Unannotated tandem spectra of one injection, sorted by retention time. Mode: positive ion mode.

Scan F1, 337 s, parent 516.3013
++++ (> 50 %): m/z 104.108 184.075
+++ (15–50 %): m/z 122.062 125.002 159.061 172.127 221.160 297.272 311.064 334.259 340.145 379.845 449.302 449.871 458.328 459.274 500.293
++ (4–15 %): m/z 226.956

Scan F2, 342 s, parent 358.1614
++++ (> 50 %): m/z 277.138
+++ (15–50 %): m/z 97.031 147.027 162.077 181.119 195.033 197.112 210.050 221.121 228.061 230.055 237.058 258.075 279.068 293.059 297.055 300.775 335.215

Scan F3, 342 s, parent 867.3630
++++ (> 50 %): m/z 437.190 453.168 533.273
+++ (15–50 %): m/z 193.079 358.676 454.168 457.249 534.268 799.285
++ (4–15 %): m/z 174.041 308.137 358.167 381.231 449.281 451.258 456.183 485.378 614.283

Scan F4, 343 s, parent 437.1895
++++ (> 50 %): m/z 437.195
+++ (15–50 %): m/z 99.042 123.115 143.095 145.103 160.138 195.030 215.058 264.227 325.079 326.139 327.221 330.101 339.235 377.158 400.369 410.245 417.282

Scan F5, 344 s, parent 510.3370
++++ (> 50 %): m/z 510.340
+++ (15–50 %): m/z 104.105 132.103 215.182 257.190 349.234
++ (4–15 %): m/z 105.070 107.085 131.082 147.113 173.129 195.139 201.179 202.043 239.177 275.197 294.096 335.248

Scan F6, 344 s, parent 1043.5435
++++ (> 50 %): m/z 533.272
+++ (15–50 %): m/z 534.274 535.274
++ (4–15 %): m/z 379.147 381.169 429.219 437.206 456.072 481.152 530.283 531.749 533.715 533.780 758.789 799.522 816.606 959.841 1029.373

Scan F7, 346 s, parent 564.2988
++++ (> 50 %): m/z 146.983
+++ (15–50 %): m/z 329.120 359.259 381.241 382.242 444.195 505.229 506.240 564.299
++ (4–15 %): m/z 110.016 117.069 155.055 204.984 285.115 295.152 341.177 385.142 461.546

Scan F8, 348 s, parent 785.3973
++++ (> 50 %): m/z 530.265 530.768 531.270 531.775
+++ (15–50 %): m/z 532.261 533.258
++ (4–15 %): m/z 297.056 307.149 311.243 343.183 449.196 530.065 532.782 589.322 607.206 612.459 706.143 767.393

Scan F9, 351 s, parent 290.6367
++++ (> 50 %): m/z 104.107 112.991 162.950 184.075
+++ (15–50 %): m/z 112.015 124.997 131.085 132.012 136.927 180.955 186.216 195.097 198.973 210.970 219.108 232.073 234.944 236.986

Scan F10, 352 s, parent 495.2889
++++ (> 50 %): m/z 184.076
+++ (15–50 %): m/z 104.105 108.089 109.031 121.102 146.070 155.073 161.137 171.120 193.077 194.103 195.094 267.128 293.131 293.167 475.039 493.316
++ (4–15 %): m/z 151.148

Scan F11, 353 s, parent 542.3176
++++ (> 50 %): m/z 184.075
+++ (15–50 %): m/z 104.107 542.322
++ (4–15 %): m/z 149.141 169.088 183.071 185.074 185.145 219.016 223.098 258.109 261.141 335.963 376.042 392.374 395.486 420.944 537.359

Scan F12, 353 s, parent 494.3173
++++ (> 50 %): m/z 184.074
+++ (15–50 %): m/z 104.107
++ (4–15 %): m/z 67.048 91.052 97.031 105.067 133.101 149.096 177.166 185.077 185.132 190.175 193.091 258.112 311.260 349.238 405.267 494.318

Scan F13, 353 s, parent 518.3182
++++ (> 50 %): m/z 184.073
+++ (15–50 %): m/z 104.106 115.074 121.099 163.016 192.148 214.023 243.156 254.917 255.209 262.135 264.127 277.206 457.231 516.239 518.317
++ (4–15 %): m/z 159.118 195.106

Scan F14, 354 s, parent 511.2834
++++ (> 50 %): m/z 161.133 175.147 241.197 259.206 511.286
+++ (15–50 %): m/z 119.086 121.100 131.083 133.101 145.100 147.119 149.133 157.103 159.117 171.119 189.127 199.150 351.255

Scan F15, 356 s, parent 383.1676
++++ (> 50 %): m/z 228.057 302.146
+++ (15–50 %): m/z 123.113 147.027 156.037 221.118 237.064 259.063 261.033 293.054
++ (4–15 %): m/z 121.104 155.023 158.995 198.049 249.151 288.156 367.194 368.202

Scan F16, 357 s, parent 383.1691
++++ (> 50 %): m/z 156.037 258.128 302.148 383.170
+++ (15–50 %): m/z 147.118 177.044 184.112 210.085 228.055 237.063 244.109 259.064 289.172 293.046 294.188 303.147 344.371 367.187

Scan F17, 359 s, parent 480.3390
++++ (> 50 %): m/z 104.107 184.074
+++ (15–50 %): m/z 125.001 306.281 309.243
++ (4–15 %): m/z 98.984 121.103 135.076 153.126 201.012 214.096 244.212 312.248 341.265 357.091 373.857 417.257 477.327

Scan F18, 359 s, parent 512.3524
++++ (> 50 %): m/z 512.356
+++ (15–50 %): m/z 95.085 104.108 109.095 132.104 161.055 175.148 215.181 224.135 242.198 280.156 292.133 321.123 326.707 337.269 350.097 363.881 443.264

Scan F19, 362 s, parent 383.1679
++++ (> 50 %): m/z 221.118 293.052 302.144
+++ (15–50 %): m/z 117.016 117.072 147.027 156.035 182.047 184.093 201.006 219.048 229.060 233.038 311.062 314.154 367.194 374.681 381.383

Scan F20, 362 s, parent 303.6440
++++ (> 50 %): m/z 184.074
+++ (15–50 %): m/z 104.106 105.068 124.999 162.945 180.959 181.029 212.240 240.101
++ (4–15 %): m/z 150.034 158.038 167.006 174.990 201.987 210.059 226.049 228.115 295.165

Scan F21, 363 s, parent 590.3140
++++ (> 50 %): m/z 146.983 531.245
+++ (15–50 %): m/z 104.110 145.112 156.090 221.154 309.133 320.100 331.275 385.273 386.282 405.299 406.309 407.253 408.059 408.264 532.247 572.439

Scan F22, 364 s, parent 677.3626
++++ (> 50 %): m/z 677.367
+++ (15–50 %): m/z 140.142 181.049 269.138 360.174
++ (4–15 %): m/z 253.137 258.158 336.944 344.297 360.215 493.037 503.172 505.309 515.313 518.112 600.306 674.252 675.371

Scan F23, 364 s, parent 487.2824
++++ (> 50 %): m/z 487.286
++ (4–15 %): m/z 104.107 111.086 123.078 140.145 144.073 185.050 222.016 229.078 280.073 295.015 308.885 328.901 331.009 334.953 360.650 420.875 471.274

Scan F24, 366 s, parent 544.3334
++++ (> 50 %): m/z 184.074
+++ (15–50 %): m/z 104.108
++ (4–15 %): m/z 105.112 125.004 183.945 185.075 258.108 483.247 484.250 526.329 544.339
+ (≤ 4 %): m/z 165.823 167.074 218.972 275.058 291.200 318.103 424.488

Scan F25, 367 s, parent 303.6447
++++ (> 50 %): m/z 104.108 184.073
+++ (15–50 %): m/z 111.080 112.994 128.105 143.086 158.038 166.062 181.026 192.959 210.968 224.108 228.980 233.072 240.104 242.065 255.169 296.058

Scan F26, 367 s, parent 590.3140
++++ (> 50 %): m/z 531.249
+++ (15–50 %): m/z 104.108 146.982 532.257
++ (4–15 %): m/z 105.112 184.078 210.010 263.151 304.143 331.129 331.278 405.301 407.252 503.273 506.205 525.290 533.252 590.322

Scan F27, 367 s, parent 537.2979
++++ (> 50 %): m/z 537.302
+++ (15–50 %): m/z 104.107
++ (4–15 %): m/z 105.112 117.072 131.086 143.081 147.121 149.058 213.043 223.022 223.094 278.142 336.112 349.160 357.163 407.072 437.011 501.349

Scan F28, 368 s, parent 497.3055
++++ (> 50 %): m/z 184.075
+++ (15–50 %): m/z 93.070 117.068 121.103 151.116 214.128 236.146 311.215
++ (4–15 %): m/z 104.107 133.069 183.106 185.074 249.185 305.116 335.332 339.005 351.048 432.827

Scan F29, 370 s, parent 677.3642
++++ (> 50 %): m/z 677.370
++ (4–15 %): m/z 140.045 262.922 293.172 295.152 295.237 329.179 331.190 347.235 359.219 424.147 427.239 473.157 481.811 552.517 611.174 654.229 675.451

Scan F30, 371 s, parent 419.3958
++++ (> 50 %): m/z 123.117
++ (4–15 %): m/z 94.073 95.088 123.140 124.121 140.143 149.023 167.114 169.096 184.074 207.116 263.236 286.161 324.922 346.312 347.313 402.372 419.395

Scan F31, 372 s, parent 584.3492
++++ (> 50 %): m/z 525.282
+++ (15–50 %): m/z 526.286
++ (4–15 %): m/z 102.069 151.108 184.064 223.084 279.077 311.197 323.105 345.206 367.192 369.206 379.170 425.256 482.259 527.289 545.340 553.326

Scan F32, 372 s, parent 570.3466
++++ (> 50 %): m/z 184.074
+++ (15–50 %): m/z 104.107 185.080 387.287
++ (4–15 %): m/z 131.086 139.075 147.112 173.018 183.117 241.140 271.140 313.181 321.230 363.297 389.289 402.846 466.996 491.262

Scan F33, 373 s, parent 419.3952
++++ (> 50 %): m/z 123.117
+++ (15–50 %): m/z 124.120 333.188 346.309 375.853 402.371 419.398
++ (4–15 %): m/z 97.993 111.118 147.120 149.136 214.166 249.129 261.224 269.128 280.269 321.890 350.857

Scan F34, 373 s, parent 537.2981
++++ (> 50 %): m/z 537.304
+++ (15–50 %): m/z 155.028 164.156 171.045 171.108 221.151 251.124 278.151 301.248 312.023 316.196 317.893 351.200 374.230 411.242 413.290 429.055 461.298

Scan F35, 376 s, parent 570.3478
++++ (> 50 %): m/z 184.074
+++ (15–50 %): m/z 104.108 185.075 186.080 387.280 570.350
++ (4–15 %): m/z 98.980 113.061 137.101 146.988 183.117 207.104 258.043 258.101 287.158 288.215 552.356 567.412

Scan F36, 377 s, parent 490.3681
++++ (> 50 %): m/z 104.107 490.373
+++ (15–50 %): m/z 132.102 178.107 233.132 241.081 252.134 313.281
++ (4–15 %): m/z 107.965 125.128 211.101 302.967 333.166 370.091 371.156 443.159 473.326 485.092

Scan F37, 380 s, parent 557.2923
++++ (> 50 %): m/z 239.238 313.274
+++ (15–50 %): m/z 221.225 257.249 314.279
++ (4–15 %): m/z 109.102 123.043 123.115 125.132 137.131 151.148 240.241 258.253 315.261 331.289 339.164 339.206 401.119

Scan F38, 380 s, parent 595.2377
++++ (> 50 %): m/z 282.982 300.988 387.240
+++ (15–50 %): m/z 225.072 228.955 239.138 249.097 283.990 313.258 348.167 357.018 369.220 372.089 391.161 436.158 479.249 577.233 593.342

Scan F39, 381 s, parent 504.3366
++++ (> 50 %): m/z 445.269
+++ (15–50 %): m/z 104.107 446.271
++ (4–15 %): m/z 146.981 504.340
+ (≤ 4 %): m/z 105.111 447.272

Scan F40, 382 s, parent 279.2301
++++ (> 50 %): m/z 118.920 136.932 154.942 180.959
+++ (15–50 %): m/z 95.087 104.106 109.102 125.001 150.056 151.062 162.948 172.954 183.869 184.075 192.955 198.967 210.969 244.036

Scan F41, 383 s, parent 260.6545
++++ (> 50 %): m/z 118.920 136.931 154.942 162.948 192.957 210.970
+++ (15–50 %): m/z 104.111 124.058 172.953 174.945 180.958 184.073 200.967 211.973 228.977 236.942 240.038 259.115

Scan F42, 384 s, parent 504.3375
++++ (> 50 %): m/z 104.105 445.268
+++ (15–50 %): m/z 446.273
++ (4–15 %): m/z 124.077 141.147 146.981 195.001 202.021 242.024 266.282 268.215 333.159 338.239 348.294 349.297 417.297 443.256 485.334

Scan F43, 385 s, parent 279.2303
++++ (> 50 %): m/z 118.921 136.930
+++ (15–50 %): m/z 95.085 106.128 109.102 121.101 131.087 147.119 149.131 151.062 154.944 159.121 166.083 180.960 190.965 192.957 210.968 214.947

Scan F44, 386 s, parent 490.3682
++++ (> 50 %): m/z 104.107 490.373
+++ (15–50 %): m/z 132.102
++ (4–15 %): m/z 107.049 107.971 133.106 140.142 183.136 252.153 293.100 310.173 317.179 418.741 431.345
+ (≤ 4 %): m/z 105.111 303.095 403.361 431.300

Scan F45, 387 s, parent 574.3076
++++ (> 50 %): m/z 184.072 389.304
+++ (15–50 %): m/z 123.116 390.307
++ (4–15 %): m/z 98.988 119.088 120.084 121.097 149.133 154.137 161.134 173.025 185.074 204.182 221.153 245.152 248.199 297.249

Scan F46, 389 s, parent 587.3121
++++ (> 50 %): m/z 99.046 146.104 175.161 184.076 237.160 260.109 265.105 435.078 492.812 526.325
+++ (15–50 %): m/z 251.140 339.187 349.275 394.158 396.112 404.866 450.758 524.327

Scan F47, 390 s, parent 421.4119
++++ (> 50 %): m/z 123.117
+++ (15–50 %): m/z 124.120 282.279 404.391 421.408
++ (4–15 %): m/z 112.081 145.069 184.045 265.258 266.114 291.094 297.165 316.153 348.328 349.333 360.216 360.888 405.396

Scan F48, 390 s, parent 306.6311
++++ (> 50 %): m/z 136.931 154.943 192.959 210.967
+++ (15–50 %): m/z 104.108 107.084 118.921 119.088 150.094 158.044 172.952 196.049 199.185 203.145 218.066 228.980 286.134 289.143

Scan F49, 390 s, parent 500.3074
++++ (> 50 %): m/z 106.065 124.076 204.043 260.067 500.311
+++ (15–50 %): m/z 124.999 125.078 140.149 181.027 186.028 205.048 221.047 227.094 251.042 252.134 367.081
++ (4–15 %): m/z 351.999 438.168

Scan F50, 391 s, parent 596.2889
++++ (> 50 %): m/z 208.000 509.265
+++ (15–50 %): m/z 195.001 249.116 411.275 429.294 431.304 491.255 510.268 511.252
++ (4–15 %): m/z 133.099 141.145 189.989 195.105 352.678 389.305 474.955 535.290

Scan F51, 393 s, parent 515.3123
++++ (> 50 %): m/z 515.317
+ (≤ 4 %): m/z 104.111 125.097 147.120 181.047 203.050 220.036 229.054 260.067 275.142 314.160 321.251 331.099 395.194 426.005 433.829 512.271 513.305

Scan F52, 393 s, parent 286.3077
++++ (> 50 %): m/z 131.004 156.037
+++ (15–50 %): m/z 110.013 119.086 138.025 141.032 147.033 149.012 158.994 162.998 173.009 191.027 193.934 197.140 217.043 286.305
++ (4–15 %): m/z 219.022 221.032

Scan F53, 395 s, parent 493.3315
++++ (> 50 %): m/z 239.235 313.274
+++ (15–50 %): m/z 95.083 155.179 339.238 376.239
++ (4–15 %): m/z 123.115 138.140 153.123 157.159 175.022 219.140 224.940 240.234 253.080 332.292 398.047 423.364

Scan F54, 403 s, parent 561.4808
++++ (> 50 %): m/z 561.489
+++ (15–50 %): m/z 91.056 124.122 159.114 163.117 163.153 165.161 191.137 277.153 283.243 293.240 321.237 330.973 343.217 389.301 391.354 405.376 543.471

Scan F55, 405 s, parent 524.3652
++++ (> 50 %): m/z 184.074
+++ (15–50 %): m/z 377.220
++ (4–15 %): m/z 169.080 183.144 207.898 238.157 255.142 271.041 283.115 335.182 337.211 337.284 342.218 350.209 435.318 442.494 468.149 478.349

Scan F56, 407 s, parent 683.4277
++++ (> 50 %): m/z 683.428
+++ (15–50 %): m/z 587.097
++ (4–15 %): m/z 193.087 263.080 335.118 337.222 349.141 351.088 365.205 372.173 374.237 375.232 405.230 411.213 434.903 482.331 547.211 609.016

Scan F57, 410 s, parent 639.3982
++++ (> 50 %): m/z 184.074 639.406
+++ (15–50 %): m/z 146.104 155.085 243.100 265.105 278.191 311.145 315.955 325.115 401.242 486.163 495.364 505.094 531.524 548.688 583.260 637.242

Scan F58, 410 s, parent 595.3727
++++ (> 50 %): m/z 595.381
++ (4–15 %): m/z 107.967 129.986 135.002 155.105 176.954 198.083 324.237 334.326 345.203 369.208 384.237 390.818 397.273 413.177 465.363 481.187 493.271

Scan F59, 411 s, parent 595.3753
++++ (> 50 %): m/z 595.379
+++ (15–50 %): m/z 133.104 151.086 152.081 206.123 214.924 237.108 298.931 327.171 341.195 397.829 449.259 451.244 500.863 532.502 571.473 575.132 580.332

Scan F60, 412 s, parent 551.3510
++++ (> 50 %): m/z 551.352
+++ (15–50 %): m/z 184.074
++ (4–15 %): m/z 158.985 163.117 184.131 185.080 188.057 244.140 264.972 305.164 335.207 349.278 362.326 363.289 381.841 462.260 489.253 549.362

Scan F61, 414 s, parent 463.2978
++++ (> 50 %): m/z 463.304
+++ (15–50 %): m/z 294.313
++ (4–15 %): m/z 124.113 136.117 171.061 177.153 186.089 193.998 204.068 238.130 280.920 299.124 328.187 343.143 365.143 403.206 407.196 430.226

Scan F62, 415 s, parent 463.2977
++++ (> 50 %): m/z 294.317 463.303
+++ (15–50 %): m/z 312.326
++ (4–15 %): m/z 99.099 111.121 125.002 125.131 151.030 163.079 169.052 171.103 253.118 295.323 307.198 347.266 392.308 397.175 448.321

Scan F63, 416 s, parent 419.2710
++++ (> 50 %): m/z 123.113 140.142 175.096 185.048 193.051 218.160 231.943 251.099 281.902 289.209 295.151 320.981 337.197 362.236 371.142 375.853 390.323 417.300

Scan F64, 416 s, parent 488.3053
++++ (> 50 %): m/z 176.993 445.269
+++ (15–50 %): m/z 446.274
++ (4–15 %): m/z 97.062 120.967 140.041 145.999 177.996 195.004 365.300 383.991 399.240 427.265 428.254 447.277 461.242 471.307 488.301

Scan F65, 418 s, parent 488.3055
++++ (> 50 %): m/z 176.992 445.271
+++ (15–50 %): m/z 446.272
++ (4–15 %): m/z 120.967 123.120 145.998 189.098 195.004 215.143 292.903 365.299 366.312 402.172 427.253 428.266 445.182 447.273 479.255

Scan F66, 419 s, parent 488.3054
++++ (> 50 %): m/z 176.993 445.268
+++ (15–50 %): m/z 195.002 446.272
++ (4–15 %): m/z 120.965 145.999 177.990 178.999 265.144 275.899 279.161 283.052 345.210 401.159 428.264 445.353 447.277 462.260

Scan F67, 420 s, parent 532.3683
++++ (> 50 %): m/z 473.301
+++ (15–50 %): m/z 104.108 203.142 216.043 291.240 294.270 329.165 455.321 474.311
++ (4–15 %): m/z 235.069 278.188 289.219 348.190 348.331 376.325 419.345 476.345 487.367

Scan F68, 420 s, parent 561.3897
++++ (> 50 %): m/z 135.012 176.991 199.151 249.154 254.002 254.961 278.075 308.189 310.952 323.259 339.133 365.174 377.127 401.350 423.276 479.225 485.251 535.243

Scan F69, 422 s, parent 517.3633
++++ (> 50 %): m/z 517.369
++ (4–15 %): m/z 99.078 130.031 137.056 208.042 236.132 236.921 278.885 306.142 319.179 415.843 461.315 471.272 478.201 499.239 513.745 515.262 515.354

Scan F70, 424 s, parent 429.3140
++++ (> 50 %): m/z 429.319
++ (4–15 %): m/z 115.951 127.033 134.100 135.049 138.962 147.121 249.082 291.111 303.106 312.942 319.179 338.389 341.177 347.162 376.027 411.294 427.313

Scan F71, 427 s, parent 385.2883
++++ (> 50 %): m/z 385.294
++ (4–15 %): m/z 109.103 119.086 136.124 151.047 162.950 172.046 181.087 181.119 188.917 217.106 219.098 223.111 285.175 339.942 345.195 357.271 369.207

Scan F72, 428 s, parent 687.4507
++++ (> 50 %): m/z 355.226
+++ (15–50 %): m/z 356.229
++ (4–15 %): m/z 150.131 235.792 278.105 328.699 341.265 352.193 352.910 359.121 359.257 383.231 395.206 467.930 488.267 507.817 576.881 591.377

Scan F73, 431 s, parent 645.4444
++++ (> 50 %): m/z 132.102 153.096 312.927 342.203 343.246 356.223 424.893 456.965 461.289 509.024
+++ (15–50 %): m/z 104.104 181.119 198.066 297.176 317.209 531.084 558.220 643.379

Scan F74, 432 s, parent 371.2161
++++ (> 50 %): m/z 245.116
+++ (15–50 %): m/z 98.975 107.086 124.120 133.107 148.114 153.072 155.090 167.109 179.102 187.002 193.164 195.141 213.075 213.124 248.165 262.199 324.341

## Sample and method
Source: Acropora yongei
Acquired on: maXis
Study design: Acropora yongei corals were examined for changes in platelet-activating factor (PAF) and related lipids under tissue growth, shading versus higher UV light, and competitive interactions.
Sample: method: C18 UPLC, positive ESI, maXis Q-TOF; extract: 70% methanol; material: coral tissue extract
Data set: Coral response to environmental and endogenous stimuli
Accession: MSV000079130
